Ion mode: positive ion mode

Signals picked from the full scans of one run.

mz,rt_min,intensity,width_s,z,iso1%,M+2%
100.965,2.82,2.0e0,3,-,-,-
477.203,2.82,2.0e0,4,-,-,-
100.508,2.82,1.0e1,3,-,-,-
171.991,2.82,7.1e0,4,-,-,-
116.974,2.82,3.0e0,9,-,-,-
159.958,2.83,1.1e1,6,-,-,-
138.983,2.83,4.1e0,5,-,-,-
158.004,2.84,1.9e1,10,-,-,-
131.976,2.84,6.1e0,5,-,-,-
100.014,2.84,3.0e0,4,-,-,-
160.957,2.84,2.0e0,5,-,-,-
154.965,2.86,6.1e0,4,-,-,-
149.962,2.87,6.3e0,5,-,-,-
114.072,2.87,4.1e0,6,-,-,-
110.022,2.88,9.1e0,4,-,-,-
143.970,2.88,6.3e0,4,-,-,-
169.011,2.88,3.0e0,4,-,-,-
125.988,2.88,3.0e0,5,-,-,-
169.978,2.89,1.1e1,7,-,-,-
172.000,2.89,1.0e1,3,-,-,-
112.955,2.89,8.0e0,5,-,-,-
360.223,2.90,1.7e1,4,-,-,-
145.931,2.90,1.6e1,8,-,-,-
157.084,2.90,1.1e1,4,-,-,-
201.003,2.92,4.1e0,4,-,-,-
124.969,2.92,3.0e0,3,-,-,-
135.105,2.93,2.7e1,4,-,-,-
102.014,2.93,8.1e0,5,-,-,-
289.104,2.93,2.0e0,4,-,-,-
100.508,2.94,9.1e0,9,-,-,-
275.896,2.94,5.1e0,7,-,-,-
143.964,2.95,1.2e1,3,-,-,-
241.892,2.95,7.1e0,5,-,-,-
115.970,2.96,1.2e1,6,-,-,-
112.517,2.96,3.0e0,5,-,-,-
116.058,2.96,2.0e0,4,-,-,-
114.975,2.98,1.3e1,11,-,-,-
117.959,2.98,4.1e0,3,-,-,-
189.059,2.99,1.1e1,4,-,-,-
100.513,2.99,5.2e0,4,-,-,-
112.017,2.99,1.1e1,4,-,-,-
102.093,2.99,2.0e0,4,-,-,-
112.961,3.00,1.2e1,7,-,-,-
126.959,3.00,4.1e0,5,-,-,-
391.306,3.02,3.0e0,4,-,-,-
239.150,3.03,1.6e1,4,-,-,-
117.936,3.03,1.1e1,9,-,-,-
145.933,3.04,1.6e1,5,-,-,-
115.964,3.04,1.1e1,3,-,-,-
130.045,3.04,4.1e0,2,-,-,-
182.989,3.04,1.1e1,4,-,-,-
114.069,3.04,4.1e0,4,-,-,-
147.928,3.04,3.0e0,2,-,-,-
916.237,3.06,1.3e1,4,-,-,-
473.077,3.06,4.1e0,3,-,-,-
143.968,3.08,8.3e0,5,-,-,-
110.018,3.09,7.1e0,6,-,-,-
111.023,3.10,2.8e1,4,-,-,-
111.020,3.10,2.9e1,18,-,-,-
757.164,3.10,2.7e1,4,-,-,-
126.958,3.10,5.1e0,5,-,-,-
114.074,3.10,4.9e0,5,-,-,-
241.883,3.11,6.1e0,5,-,-,-
149.046,3.12,7.1e0,4,-,-,-
322.083,3.13,5.1e0,6,-,-,-
147.966,3.13,3.0e0,4,-,-,-
701.141,3.14,1.5e1,5,-,-,-
571.274,3.15,4.1e0,3,-,-,-
653.120,3.15,2.0e0,5,-,-,-
114.971,3.15,1.4e1,2,-,-,-
149.957,3.16,6.1e0,5,-,-,-
112.958,3.17,1.1e1,3,-,-,-
169.976,3.17,1.0e1,8,-,-,-
115.961,3.17,8.6e0,4,-,-,-
110.022,3.18,1.1e1,9,-,-,-
390.197,3.18,5.1e0,5,-,-,-
380.153,3.18,3.0e0,3,-,-,-
179.080,3.18,2.0e0,4,-,-,-
145.932,3.19,1.3e1,5,-,-,-
130.061,3.19,6.1e0,7,-,-,-
153.948,3.20,3.0e0,3,-,-,-
107.960,3.20,2.0e0,6,-,-,-
146.060,3.20,1.7e1,5,-,-,-
116.975,3.21,3.0e0,3,-,-,-
112.968,3.22,1.3e1,5,-,-,-
250.090,3.23,4.1e0,4,-,-,-
166.087,3.24,1.0e1,4,-,-,-
140.951,3.24,3.4e0,4,-,-,-
128.032,3.24,3.0e0,3,-,-,-
562.265,3.26,2.3e1,4,-,-,-
102.016,3.26,1.6e1,7,-,-,-
110.017,3.26,1.2e1,9,-,-,-
545.160,3.26,4.1e0,4,-,-,-
259.886,3.26,2.0e0,4,-,-,-
156.959,3.27,9.1e0,5,-,-,-
114.081,3.27,4.1e0,5,-,-,-
141.008,3.27,4.1e0,4,-,-,-
114.968,3.29,1.3e1,5,-,-,-
595.123,3.29,3.0e0,5,-,-,-
360.233,3.30,1.7e1,2,-,-,-
